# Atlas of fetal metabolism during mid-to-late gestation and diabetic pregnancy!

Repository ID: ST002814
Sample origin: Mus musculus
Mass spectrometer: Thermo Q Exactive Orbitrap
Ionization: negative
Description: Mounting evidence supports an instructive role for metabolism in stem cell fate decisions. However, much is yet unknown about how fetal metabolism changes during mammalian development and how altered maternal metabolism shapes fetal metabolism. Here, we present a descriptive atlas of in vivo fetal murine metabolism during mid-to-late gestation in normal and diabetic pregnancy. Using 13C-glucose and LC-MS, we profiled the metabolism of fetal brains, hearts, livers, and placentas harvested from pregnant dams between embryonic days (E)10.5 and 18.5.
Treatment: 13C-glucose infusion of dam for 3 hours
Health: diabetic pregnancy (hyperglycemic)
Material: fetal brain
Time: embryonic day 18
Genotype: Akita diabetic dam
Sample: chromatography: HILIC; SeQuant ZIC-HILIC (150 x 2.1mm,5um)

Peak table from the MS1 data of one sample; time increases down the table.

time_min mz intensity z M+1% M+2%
8.49 495.0412 1.6e5 1 22 -
8.49 598.0345 1.5e5 1 25 -
8.49 427.0528 7.0e4 - - -
8.49 313.0035 6.9e4 - - -
8.49 914.1274 6.5e4 - - -
8.49 203.0663 5.9e4 - - -
8.49 390.9809 4.5e4 - - -
8.49 355.0513 4.3e4 - - -
8.49 337.0408 4.2e4 - - -
8.49 111.0186 3.7e4 - - -
8.49 149.0333 3.3e4 - - -
8.49 498.0516 3.2e4 - - -
8.49 94.9689 3.2e4 - - -
8.49 128.9793 3.1e4 - - -
8.49 208.9965 2.9e4 - - -
8.49 94.9916 2.9e4 - - -
8.49 372.9702 2.8e4 - - -
8.49 425.0373 2.7e4 - - -
8.49 74.9924 2.3e4 - - -
8.49 246.9610 2.1e4 - - -
8.54 448.0032 2.3e5 1 14 -
8.54 533.0648 2.2e5 1 21 -
8.54 750.0569 1.2e5 - - -
8.54 182.9361 1.2e5 - - -
8.54 229.0822 1.0e5 - - -
8.54 425.7862 7.9e4 3 73 -
8.54 190.9892 6.8e4 - - -
8.54 190.9482 5.7e4 - - -
8.54 733.1053 4.1e4 - - -
8.54 184.9323 4.0e4 - - -
8.54 150.9931 3.8e4 - - -
8.54 345.0097 3.7e4 - - -
8.54 166.0134 3.7e4 - - -
8.54 789.1384 3.5e4 - - -
8.54 399.0407 3.2e4 - - -
8.54 129.0018 3.1e4 - - -
8.54 317.1097 2.7e4 - - -
8.54 421.0378 1.7e4 - - -
8.59 258.0379 2.1e5 - - -
8.59 298.0231 1.7e5 - - -
8.59 612.0926 1.6e5 1 21 -
8.59 316.0335 1.6e5 - - -
8.59 171.0400 1.4e5 - - -
8.59 503.9983 1.3e5 - - -
8.59 628.0552 1.3e5 - - -
8.59 290.9671 1.3e5 - - -
8.59 182.9878 1.1e5 - - -
8.59 147.0088 7.9e4 - - -
8.59 117.0036 7.9e4 - - -
8.59 447.9899 7.6e4 - - -
8.59 193.0268 7.3e4 - - -
8.59 426.2487 7.0e4 - - -
8.59 364.0269 6.5e4 - - -
8.59 319.0428 5.2e4 - - -
8.59 147.0749 4.7e4 - - -
8.59 117.0136 4.6e4 - - -
8.59 144.0051 4.5e4 - - -
8.59 106.5058 4.1e4 - - -
8.59 431.0371 4.0e4 - - -
8.59 191.9963 3.8e4 - - -
8.59 135.0488 2.9e4 - - -
8.59 239.0159 2.5e4 - - -
8.59 151.5194 2.4e4 - - -
8.59 305.5428 2.3e4 - - -
8.59 551.0357 2.3e4 - - -
8.59 454.5707 2.2e4 - - -
8.59 312.0072 2.1e4 - - -
8.64 73.0281 1.6e5 - - -
8.64 99.0074 1.5e5 - - -
8.64 243.0268 1.5e5 - - -
8.64 115.0491 9.5e4 - - -
8.64 212.5064 9.5e4 - - -
8.64 182.9548 8.2e4 - - -
8.64 589.0239 8.2e4 - - -
8.64 189.0505 7.3e4 - - -
8.64 202.0711 6.8e4 - - -
8.64 150.0386 6.0e4 - - -
8.64 171.9996 5.3e4 - - -
8.64 339.0561 5.2e4 - - -
8.64 74.0315 4.5e4 - - -
8.64 400.0547 4.3e4 - - -
8.64 317.0273 4.0e4 - - -
8.64 616.1481 3.5e4 - - -
8.64 382.9949 3.3e4 - - -
8.64 131.0247 3.2e4 - - -
8.64 274.0410 2.9e4 - - -
8.64 100.0107 2.8e4 - - -
8.64 357.0668 2.0e4 - - -
8.70 567.0397 2.1e5 - - -
8.70 708.0589 1.7e5 - - -
8.70 464.0465 1.0e5 - - -
8.70 116.9844 7.1e4 - - -
8.70 147.0768 6.1e4 - - -
8.70 312.0251 3.9e4 - - -
8.70 166.0213 3.1e4 - - -
8.70 223.0450 2.5e4 - - -
8.70 143.0699 2.3e4 - - -
8.70 364.9842 2.1e4 - - -
8.75 140.0287 2.3e5 - - -
8.75 398.1294 1.3e5 - - -
8.75 849.0782 1.2e5 - - -
8.75 467.0899 7.6e4 - - -
8.75 447.0947 6.8e4 - - -
8.75 323.0769 6.5e4 - - -
8.75 180.0033 5.2e4 - - -
8.75 330.0700 3.6e4 - - -
8.75 464.0956 3.4e4 - - -
8.75 269.0906 3.1e4 - - -
8.75 332.0382 2.8e4 - - -
8.75 259.0124 2.7e4 - - -
8.75 307.1505 2.6e4 - - -
8.75 184.9542 2.0e4 - - -
8.80 444.0310 2.2e5 - - -
8.80 161.9925 2.0e5 - - -
8.80 340.9967 1.5e5 - - -
8.80 986.1252 1.5e5 - - -
8.80 141.0076 1.4e5 - - -
8.80 351.0988 1.0e5 - - -
8.80 585.0510 1.0e5 - - -
8.80 726.0695 7.4e4 - - -
8.80 223.9932 5.6e4 - - -
8.80 867.0869 5.6e4 - - -
8.80 195.9683 5.3e4 - - -
8.80 179.9905 4.7e4 - - -
8.80 295.0805 4.6e4 - - -
8.80 539.1483 3.9e4 - - -
8.80 464.0047 3.5e4 - - -
8.80 350.0489 2.7e4 - - -
8.80 238.1078 2.3e4 - - -
8.85 147.0197 1.6e5 - - -
8.85 233.0772 1.6e5 - - -
8.85 146.0163 1.5e5 - - -
8.85 407.1064 1.5e5 - - -
8.85 140.0033 1.1e5 - - -
8.85 488.0578 9.4e4 - - -
8.85 139.9865 8.7e4 - - -
8.85 260.0883 8.6e4 - - -
8.85 276.0831 6.3e4 - - -
8.85 140.0210 5.9e4 - - -
8.85 172.0240 5.7e4 - - -
8.85 190.0347 5.1e4 - - -
8.85 139.9971 4.5e4 - - -
8.85 160.0238 4.0e4 - - -
8.85 161.0078 3.9e4 - - -
8.90 167.9961 2.1e5 - - -
8.90 240.0176 1.7e5 - - -
8.90 246.0725 1.6e5 - - -
8.90 303.0940 1.4e5 - - -
8.90 201.0507 1.1e5 - - -
8.90 342.0562 8.5e4 - - -
8.90 232.0211 6.5e4 - - -
8.90 231.0266 6.3e4 - - -
8.90 254.0528 6.1e4 - - -
8.90 140.0190 5.3e4 - - -
8.90 255.0561 4.8e4 - - -
8.90 274.1404 4.5e4 - - -
8.90 448.1120 3.9e4 - - -
8.90 644.1797 3.9e4 - - -
8.90 130.9973 2.9e4 - - -
8.90 118.9972 2.7e4 - - -
8.90 78.9763 2.6e4 - - -
8.95 219.9772 2.2e5 - - -
8.95 170.9958 2.1e5 - - -
8.95 319.0359 1.9e5 - - -
8.95 476.9835 1.8e5 - - -
8.95 259.9700 1.7e5 - - -
8.95 445.0161 1.7e5 - - -
8.95 503.1608 1.7e5 1 18 -
8.95 297.9548 1.6e5 - - -
8.95 140.0169 1.6e5 - - -
8.95 400.9887 1.5e5 - - -
8.95 103.0023 1.4e5 - - -
8.95 252.9236 1.2e5 - - -
8.95 400.0405 8.7e4 - - -
8.95 379.0678 7.6e4 - - -
8.95 362.9955 7.5e4 - - -
8.95 270.9855 7.3e4 - - -
8.95 318.9881 7.2e4 - - -
8.95 396.0811 6.7e4 - - -
8.95 105.0179 5.6e4 - - -
8.95 175.9455 4.4e4 - - -
8.95 287.9943 4.4e4 - - -
8.95 139.0057 4.4e4 - - -
8.95 234.9129 3.9e4 - - -
8.95 311.1682 3.8e4 - - -
9.00 238.8936 2.3e5 - - -
9.00 291.0118 2.1e5 - - -
9.00 357.9467 2.0e5 - - -
9.00 179.0485 1.7e5 - - -
9.00 574.9601 1.7e5 - - -
9.00 179.0784 1.6e5 - - -
9.00 179.0614 1.6e5 - - -
9.00 394.0665 1.6e5 - - -
9.00 523.9975 1.6e5 - - -
9.00 182.8976 1.3e5 - - -
9.00 431.0352 1.1e5 - - -
9.00 255.9122 1.0e5 - - -
9.00 179.0869 1.0e5 - - -
9.00 179.0657 8.8e4 - - -
9.00 96.9813 8.5e4 - - -
9.00 420.0206 8.2e4 - - -
9.00 336.0692 7.7e4 - - -
9.00 268.9829 7.7e4 - - -
9.00 694.9198 6.9e4 - - -
9.00 439.0846 6.4e4 - - -
9.00 179.0709 6.2e4 - - -
9.00 176.9413 5.8e4 - - -
9.00 435.0532 5.7e4 - - -
9.00 179.0417 5.5e4 - - -
9.00 440.0332 5.5e4 - - -
9.00 137.9391 5.4e4 - - -
9.00 377.9209 4.9e4 - - -
9.00 219.0353 4.6e4 - - -
9.00 273.0014 4.6e4 - - -
9.00 184.8933 4.1e4 - - -
9.00 325.1838 2.9e4 - - -
9.06 140.9160 2.2e5 - - -
9.06 220.8830 1.8e5 - - -
9.06 672.9370 1.4e5 - - -
9.06 272.9234 1.3e5 - - -
9.06 122.9055 1.1e5 - - -
9.06 163.0237 1.0e5 - - -
9.06 125.0230 1.0e5 - - -
9.06 225.0608 1.0e5 - - -
9.06 455.9239 9.6e4 - - -
9.06 206.0659 8.8e4 - - -
9.06 261.0373 7.7e4 - - -
9.06 256.9095 7.3e4 - - -
9.06 239.0765 7.1e4 - - -
9.06 141.0179 6.8e4 - - -
9.06 364.9843 5.9e4 - - -
9.06 382.9947 5.5e4 - - -
9.06 159.0286 4.4e4 - - -
9.06 258.9111 3.8e4 - - -
9.06 78.9654 2.5e4 - - -
9.11 179.0820 2.2e5 - - -
9.11 96.9586 2.2e5 - - -
9.11 414.8451 2.1e5 - - -
9.11 71.0123 1.9e5 - - -
9.11 531.9178 1.9e5 - - -
9.11 96.9785 1.8e5 - - -
9.11 133.0552 1.7e5 - - -
9.11 133.0066 1.6e5 - - -
9.11 96.9649 1.6e5 - - -
9.11 263.0356 1.5e5 - - -
9.11 135.9437 1.3e5 - - -
9.11 398.9544 1.1e5 - - -
9.11 133.0171 1.0e5 - - -
9.11 179.0444 9.8e4 - - -
9.11 201.0371 9.0e4 - - -
9.11 496.9313 8.3e4 - - -
9.11 416.9652 7.8e4 - - -
9.11 264.0389 7.6e4 - - -
9.11 336.8706 7.0e4 - - -
9.11 225.9841 6.5e4 - - -
9.11 135.0360 6.3e4 - - -
9.11 235.0129 6.3e4 - - -
9.11 629.8944 5.8e4 - - -
9.11 256.9169 5.8e4 - - -
9.11 177.0394 5.4e4 - - -
9.11 553.8999 5.2e4 - - -
9.11 398.8853 5.1e4 - - -
9.11 196.8938 5.1e4 - - -
9.11 280.0127 4.6e4 - - -
9.11 314.9923 4.3e4 - - -
9.11 651.8758 4.3e4 - - -
9.11 133.0211 4.1e4 - - -
9.11 135.0334 3.5e4 - - -
9.11 359.0145 2.7e4 - - -
9.16 96.9931 2.3e5 - - -
9.16 320.0662 2.3e5 - - -
9.16 299.0143 2.2e5 - - -
9.16 560.1387 1.9e5 - - -
9.16 276.0243 1.9e5 - - -
9.16 96.9576 1.7e5 - - -
9.16 432.8554 1.7e5 - - -
9.16 543.0284 1.4e5 - - -
9.16 194.8757 1.3e5 - - -
9.16 396.9907 1.3e5 - - -
9.16 488.8760 1.1e5 - - -
9.16 194.9773 1.1e5 - - -
9.16 610.7981 9.6e4 - - -
9.16 510.8593 9.3e4 - - -
9.16 324.0727 9.0e4 - - -
9.16 203.0661 8.8e4 - - -
9.16 738.9832 8.6e4 - - -
9.16 552.9513 7.5e4 - - -
9.16 239.9796 7.0e4 - - -
9.16 457.9850 7.0e4 - - -
9.16 176.9983 6.4e4 - - -
9.16 72.9916 5.9e4 - - -
9.16 641.0056 5.7e4 - - -
9.16 460.9955 4.6e4 - - -
9.16 662.9875 4.6e4 - - -
9.16 96.9828 3.8e4 - - -
9.16 276.9696 3.2e4 - - -
9.16 245.0271 2.8e4 - - -
9.21 238.9763 2.3e5 - - -
9.21 484.9856 1.9e5 1 29 -
9.21 133.9745 1.6e5 - - -
9.21 134.0569 1.5e5 - - -
9.21 171.9996 1.4e5 - - -
9.21 133.9994 1.3e5 - - -
9.21 231.9937 1.2e5 - - -
9.21 133.0270 1.1e5 - - -
9.21 118.0123 1.1e5 - - -
9.21 349.0210 1.1e5 1 38 -
9.21 135.0608 1.0e5 - - -
9.21 134.9775 9.9e4 - - -
9.21 316.9535 9.1e4 - - -
9.21 134.0217 8.7e4 - - -
9.21 135.0026 8.0e4 - - -
9.21 519.0506 7.9e4 - - -
9.21 232.9972 7.1e4 - - -
9.21 72.0158 5.4e4 - - -
9.21 269.9772 5.3e4 - - -
9.21 135.0379 5.3e4 - - -
9.21 364.9437 4.2e4 - - -
9.21 434.8632 4.2e4 - - -
9.21 237.9802 4.1e4 - - -
9.21 502.0290 3.5e4 - - -
9.21 258.9772 3.0e4 - - -
9.26 293.0460 2.3e5 - - -
9.26 390.0192 2.0e5 - - -
9.26 391.0226 1.4e5 1 43 -
9.26 183.0296 1.1e5 - - -
9.26 96.9720 9.5e4 - - -
9.26 294.0491 9.5e4 - - -
9.26 377.0119 8.6e4 - - -
9.26 549.0613 8.5e4 - - -
9.26 134.0316 6.3e4 - - -
9.26 394.8455 5.8e4 - - -
9.26 393.0433 5.6e4 - - -
9.26 336.8862 5.4e4 - - -
9.26 476.9570 5.4e4 - - -
9.26 312.9769 5.0e4 - - -
9.26 412.8687 5.0e4 - - -
9.26 475.0289 4.6e4 - - -
9.26 574.9346 4.3e4 - - -
9.26 402.9676 4.0e4 - - -
9.26 406.0335 3.7e4 - - -
9.26 295.0524 3.4e4 - - -
9.26 232.9788 2.9e4 - - -
9.31 319.0429 2.2e5 1 22 -
9.31 535.0357 1.3e5 - - -
9.31 417.0198 1.1e5 - - -
9.31 308.0569 9.7e4 - - -
9.31 497.0539 8.6e4 - - -
9.31 135.0109 6.8e4 - - -
9.31 198.9168 5.6e4 - - -
9.31 446.9756 5.3e4 - - -
9.31 132.9896 5.2e4 - - -
9.31 505.0401 5.0e4 - - -
9.31 504.0104 4.1e4 - - -
9.31 206.9801 3.5e4 - - -
9.31 232.9016 2.8e4 - - -
9.37 423.0215 9.0e4 - - -
9.37 411.9948 8.6e4 - - -
9.37 304.9815 6.2e4 - - -
9.37 132.9997 6.1e4 - - -
9.37 307.1506 5.1e4 - - -
9.37 135.0340 4.9e4 - - -
9.37 763.1902 4.1e4 - - -
9.37 426.9132 3.8e4 - - -
9.37 322.0527 3.1e4 - - -
9.37 102.0628 2.3e4 - - -
9.42 289.1149 2.2e5 1 30 21
9.42 282.0198 1.4e5 2 48 -
9.42 415.0357 1.4e5 - - -
9.42 346.9469 6.8e4 - - -
9.42 152.9850 6.2e4 - - -
9.42 390.9538 5.2e4 - - -
9.42 242.0333 5.1e4 - - -
9.42 328.9365 4.6e4 - - -
9.42 207.0919 4.5e4 - - -
9.42 207.0456 4.0e4 - - -
9.42 283.5248 3.9e4 - - -
9.42 379.0178 3.6e4 - - -
9.42 203.1028 3.1e4 - - -
9.42 685.0057 3.0e4 - - -
9.42 364.9574 2.7e4 - - -
9.42 587.0287 2.3e4 - - -
9.42 249.1491 2.1e4 - - -
9.42 95.0037 2.1e4 - - -
9.42 182.9766 2.0e4 - - -
9.47 723.9110 6.0e4 - - -
9.47 298.0455 4.8e4 - - -
9.47 294.0147 3.1e4 - - -
9.47 236.9873 2.9e4 - - -
9.53 252.4900 1.1e5 - - -
9.53 625.9338 1.1e5 1 40 20
9.53 523.0561 9.8e4 - - -
9.53 182.9882 9.7e4 - - -
9.53 134.9864 7.5e4 - - -
9.53 323.0279 6.4e4 - - -
9.53 135.0447 6.4e4 - - -
9.53 609.0865 6.3e4 - - -
9.53 293.9686 6.2e4 - - -
9.53 545.9666 4.4e4 - - -
9.53 505.6842 3.8e4 3 73 -
